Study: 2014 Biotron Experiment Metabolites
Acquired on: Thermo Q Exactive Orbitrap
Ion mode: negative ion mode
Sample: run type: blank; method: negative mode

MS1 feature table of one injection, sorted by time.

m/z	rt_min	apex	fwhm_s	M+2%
78.9584	10.17	2.7e4	17	-
146.9610	10.18	1.4e5	3	-
185.9157	10.18	2.0e4	3	-
90.9843	10.18	1.9e4	22	-
113.0116	10.18	2.1e4	12	-
229.9970	10.18	1.9e4	3	-
126.9791	10.19	1.1e5	65	-
140.9861	10.19	6.2e4	3	-
91.0215	10.19	1.8e4	23	-
93.0075	10.20	1.1e5	21	-
75.0081	10.20	6.1e4	2	-
139.0035	10.20	2.0e4	6	-
226.9658	10.20	7.0e4	328	-
115.0398	10.20	3.1e4	101	-
112.9595	10.20	2.0e4	12	-
267.0870	10.21	1.7e4	7	-
100.9332	10.22	3.8e4	4	-
324.9075	10.22	1.7e4	3	-
384.8613	10.22	1.6e4	3	-
118.9267	10.22	3.3e4	2	-
92.9744	10.23	1.7e4	2	-
91.0261	10.24	3.4e4	4	-
362.9690	10.24	2.8e4	5	-
140.9861	10.25	6.5e4	3	-
113.0171	10.25	4.0e4	5	-
449.2755	10.25	1.8e4	3	-
256.9202	10.26	1.8e4	10	-
219.8925	10.27	1.8e4	3	-
200.9330	10.27	1.5e4	5	-
146.9610	10.28	1.5e5	8	-
118.9267	10.28	3.5e4	3	-
118.9326	10.28	1.5e4	5	-
239.0922	10.29	7.5e4	6	-
117.9286	10.30	1.5e5	147	-
140.9861	10.30	6.7e4	5	-
94.9246	10.31	1.7e4	11	-
155.0714	10.31	4.3e4	7	-
128.0100	10.32	6.0e4	42	-
112.9724	10.33	6.0e4	10	-
118.9267	10.33	4.2e4	7	-
